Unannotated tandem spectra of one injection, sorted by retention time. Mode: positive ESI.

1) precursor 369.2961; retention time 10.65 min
mass: 369.2954 324.3429 210.9278 284.0909 298.9805 246.0394 99.9895 231.1225 252.9385 131.0034 302.2933 317.2070 133.9654 147.1203 269.8790 308.0682 302.9442 358.2544 269.9608 157.0145 311.8700 129.0449
norm. int.: 100 6 5 5 5 5 5 5 5 5 5 5 4 4 4 4 4 4 4 4 4 4

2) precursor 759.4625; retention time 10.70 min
mass: 759.4616 184.0723 574.3190 143.1214 619.8987 356.4075 129.1010 327.2025 567.5899 214.0408 354.6700 587.1049 624.4758 680.6989 677.8820 207.0496 372.7969 605.7148 694.7695 98.9812 439.1601 99.1218
norm. int.: 100 20 2 2 2 2 2 2 2 2 2 2 2 2 2 2 2 2 2 2 2 2

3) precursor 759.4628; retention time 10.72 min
mass: 759.4617 184.0718 538.2945 611.7888 626.0482 342.0552 557.2345 619.8192 102.0680 468.2629 688.9219 275.1192 561.4283 693.4584 351.3120 408.0424 574.6765 207.0266 590.8238 555.1786 576.6582 671.0023
norm. int.: 100 13 2 2 2 2 2 2 2 2 2 2 2 2 2 2 2 2 2 2 2 2

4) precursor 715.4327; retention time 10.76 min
mass: 715.4350 532.6952 622.0287 713.6327 336.9689 410.2199 460.3376 319.9099 639.8268 384.1678 510.0564 504.4981 217.1440 483.0067 603.7320 404.1118 479.5749 494.9904 300.8761 329.2141 711.5401 395.2668
norm. int.: 100 6 5 5 5 5 5 5 5 5 4 4 4 4 4 4 4 4 4 4 4 4

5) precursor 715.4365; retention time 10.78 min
mass: 715.4386 389.4796 699.1929 447.3723 329.9006 183.0995 538.5403 420.8900 599.0857 480.2377 335.8556 505.1287 580.7322 547.0255 369.0249 278.2242 308.8966 464.0516 534.2720 548.4462 592.9927 519.2399
norm. int.: 100 3 3 3 3 3 2 2 2 2 2 2 2 2 2 2 2 2 2 2 2 2

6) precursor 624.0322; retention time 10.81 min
mass: 622.0292 540.0039 477.9872 558.0162 455.9848
norm. int.: 100 12 5 5 4

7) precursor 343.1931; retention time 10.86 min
mass: 343.1921 337.2055 319.1899 245.1281 211.0699 323.2293 322.2282 303.2240 111.9833 243.2099 223.0649 327.1628 141.0211 194.0552 262.0764 161.0124 189.0382 321.2292 112.9944 205.0583 183.0356 241.0730
norm. int.: 100 14 14 11 8 8 8 8 7 7 6 6 5 5 5 5 5 5 5 5 5 5

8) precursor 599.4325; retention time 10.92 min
mass: 337.2040 319.1934 320.1967 338.2084 355.2144 343.1941 339.2126 304.2224 359.1968 531.1256 260.9691 438.7845 595.3214 136.0721 189.0858 344.1973 303.2006
norm. int.: 100 73 22 15 11 9 8 6 5 5 5 4 4 4 4 4 4

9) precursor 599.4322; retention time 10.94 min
mass: 319.1922 337.2031 338.2080 320.2026 184.0737 343.1956 355.2188 361.1951 189.0941 166.0822 123.0526 267.2178 252.1014 137.0536 494.2737 331.0332 209.0791 253.9566 108.0837 362.2208 273.9848 288.9488
norm. int.: 100 94 34 19 11 10 9 7 7 6 6 6 6 6 6 6 6 6 6 6 5 5

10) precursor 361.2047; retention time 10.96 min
mass: 337.2044 319.1950 338.2065 343.1898 156.9747 355.2119 180.0013 197.0123 184.9868 202.9972 189.0105 155.0030 110.9774 142.9997 163.9894 195.0629 205.0517 243.1044 122.9798 209.0101 320.1938 95.0762
norm. int.: 100 49 33 21 13 12 12 12 10 10 10 10 9 9 9 8 8 8 8 8 8 8

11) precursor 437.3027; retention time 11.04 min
mass: 169.0255 113.0002 319.1933 343.1881 337.2104 250.0642 257.9110 297.8392 127.1506 382.9443 224.1206 421.0780 139.0108 142.0756 283.9032 97.9877 344.8586 167.0327 180.8899 349.1183 203.0426 339.2124
norm. int.: 100 93 24 19 16 14 14 13 13 12 12 12 12 11 11 11 11 11 11 11 10 10

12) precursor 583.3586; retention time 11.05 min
mass: 583.3611 155.8670 558.0127 201.1668 343.2675 362.2171 532.6956 152.0567 384.1019 492.0462 434.2025 554.7708 200.9241 468.2586 319.1915 426.1574 440.3369 348.4233 439.1691 484.1888 329.0479 394.9546
norm. int.: 100 13 12 11 11 11 10 10 10 10 10 10 10 10 9 9 9 9 9 9 9 9

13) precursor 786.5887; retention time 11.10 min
mass: 184.0718 605.5529 786.5893 185.0720 352.2825 565.1881 411.0509 542.1814 474.9879 342.3204 449.1042 378.9625 111.1109 530.1033 129.0562 780.4377 603.5345 90.0635 476.3118 587.7847 608.2249 625.4008
norm. int.: 100 13 10 9 8 7 6 6 6 6 6 6 5 5 5 5 5 5 5 5 5 5

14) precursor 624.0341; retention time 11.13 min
mass: 622.0298 540.0080 477.9867 558.0153
norm. int.: 100 13 6 4

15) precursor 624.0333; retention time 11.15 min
mass: 622.0297 540.0066 558.0143
norm. int.: 100 14 5

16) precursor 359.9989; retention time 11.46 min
mass: 339.2198 321.2089 357.2289 340.2186 211.0288 235.0237 322.2133 204.9840 181.1075 185.0110 196.9602 288.2250 176.1010 188.0690 233.8687 240.0942 324.2316 237.8606 210.0210 211.1329 176.9895 241.0728
norm. int.: 100 50 32 17 10 10 9 9 9 9 9 9 8 8 8 8 8 8 8 8 8 8

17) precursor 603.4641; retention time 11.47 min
mass: 339.2192 321.2087 357.2294 340.2256 322.2113 337.2010 319.1978 341.2266 376.2990 320.1922
norm. int.: 100 58 26 21 15 12 7 7 5 4

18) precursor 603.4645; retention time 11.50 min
mass: 339.2204 321.2096 357.2301 340.2202 322.2126 323.2151 358.2366 319.1970 341.2173 337.2055 603.4672
norm. int.: 100 53 22 19 12 8 5 5 5 4 4

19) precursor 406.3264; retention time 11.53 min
mass: 339.2216 321.2104 357.2352 340.2160 322.2121 371.2231 338.7248 372.2262 389.2282 188.0297 327.2329 387.2126 174.9935 289.2870 210.9740 195.0711 323.2239 153.0004 183.9541 323.1933 179.0182 323.2612
norm. int.: 100 51 31 26 20 11 9 9 8 8 8 8 7 7 7 7 7 6 6 6 6 6

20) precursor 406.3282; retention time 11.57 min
mass: 339.2170 321.2101 357.2315 340.2184 322.2123 371.2246 248.9936 272.1034 184.0698 125.0029 247.1299 361.3422 308.1448 277.1495 134.9738 183.1102 98.9771 153.0274 309.2148 195.0544 277.2390 389.2395
norm. int.: 100 46 19 17 14 14 12 11 10 10 10 9 9 9 9 9 8 8 8 8 8 8

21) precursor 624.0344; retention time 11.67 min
mass: 622.0295 540.0060 558.0208 477.9890
norm. int.: 100 13 7 5

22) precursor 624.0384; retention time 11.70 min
mass: 622.0296 540.0059 477.9866 558.0175
norm. int.: 100 12 7 5

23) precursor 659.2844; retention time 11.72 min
mass: 659.2825 177.0585 635.0386 205.7742 608.2790 580.4735 481.9447 166.0874 389.2481 515.6229 469.1936 516.3327 355.0898 341.3050 194.9962 296.1380 640.3157 233.1695 432.6818 313.2036 508.2874 516.7352
norm. int.: 100 8 8 8 8 8 7 7 7 7 7 7 7 7 7 7 7 7 7 6 6 6

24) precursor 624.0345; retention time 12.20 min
mass: 622.0287 540.0051 475.9888 558.0143 477.9875 393.9714
norm. int.: 100 15 6 6 5 4

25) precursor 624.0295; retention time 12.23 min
mass: 622.0290 540.0048 477.9880 558.0187 624.0314
norm. int.: 100 16 9 6 4

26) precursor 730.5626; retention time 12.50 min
mass: 184.0732 728.4846 589.5167 124.9985 339.2868 499.5750 340.2954 293.2951 126.0562 95.0508 123.1232 713.3781 186.0812 484.6877 590.5475 705.0093 184.0243 282.2655 161.9556 177.0875 559.9339 107.0906
norm. int.: 100 17 12 10 10 10 10 10 8 8 7 7 7 7 7 7 7 7 7 7 6 6

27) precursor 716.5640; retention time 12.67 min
mass: 264.2675 184.0719 518.4949 252.2654 575.4946 519.4855 282.2829 265.2714 536.4962 272.2532 151.1461 507.4838 266.2977 337.2674 698.5563 306.3310 183.9893 361.1570 237.2227 255.2521 713.7823 185.0759
norm. int.: 100 46 32 22 19 18 17 16 16 12 11 11 10 9 9 8 8 8 7 7 7 7

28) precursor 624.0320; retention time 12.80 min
mass: 622.0284 540.0037 558.0167 477.9891
norm. int.: 100 12 7 6

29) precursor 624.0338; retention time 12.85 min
mass: 622.0291 540.0054 624.0370
norm. int.: 100 12 4

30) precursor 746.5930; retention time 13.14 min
mass: 184.0722 603.5356 605.5446 364.2572 604.5376 385.2763 203.1793 185.0774 339.2859 746.5954 744.5818 292.2958 602.5201 607.4929 504.3367 606.5481 108.0835 359.2492 111.1192 120.1096 699.6500 513.4326
norm. int.: 100 20 15 12 12 11 10 9 9 8 8 7 7 7 6 6 6 5 5 5 5 5

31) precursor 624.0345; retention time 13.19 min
mass: 622.0287 540.0039 477.9906
norm. int.: 100 15 6

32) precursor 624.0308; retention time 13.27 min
mass: 622.0300 540.0045 477.9883 558.0144 624.0343
norm. int.: 100 15 6 6 4

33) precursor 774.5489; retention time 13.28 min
mass: 184.0737 385.2726 386.2766 340.2890 195.0011 633.5881 180.1357 339.2799 677.5394 635.5471 109.1061 126.0667 157.1193 123.1122 124.9933 338.2902 341.2888 591.5225 201.1610 251.1069 635.4906 385.3868
norm. int.: 100 53 26 20 18 18 18 16 15 15 13 13 13 13 13 13 13 12 12 12 12 12

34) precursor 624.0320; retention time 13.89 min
mass: 622.0292 540.0054 393.9722 477.9904 558.0179
norm. int.: 100 13 7 7 4

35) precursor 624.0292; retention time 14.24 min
mass: 622.0281 540.0038 477.9853 393.9672 455.9862 558.0163 475.9935
norm. int.: 100 16 7 6 5 4 4

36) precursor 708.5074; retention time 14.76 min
mass: 495.2658 663.4476 551.3259 607.3889 664.4597 496.2697 552.3291 665.4736 608.3923 609.4075 439.1962 497.2927 460.7529 384.9024 342.7704 664.2359 371.8103 302.8131 663.2104 706.4543 371.0164 174.9018
norm. int.: 100 83 72 64 32 31 30 20 19 16 14 13 10 9 8 8 7 7 7 7 7 7

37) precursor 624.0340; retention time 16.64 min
mass: 622.0287 540.0045 477.9898 558.0178
norm. int.: 100 14 5 4

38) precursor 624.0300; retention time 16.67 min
mass: 622.0287 540.0049 477.9882 558.0140
norm. int.: 100 15 6 5

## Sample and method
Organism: Homo sapiens
MS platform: maXis
Study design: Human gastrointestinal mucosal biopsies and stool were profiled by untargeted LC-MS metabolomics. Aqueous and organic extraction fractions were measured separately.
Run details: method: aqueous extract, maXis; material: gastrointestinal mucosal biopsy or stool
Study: Human dataset
Accession: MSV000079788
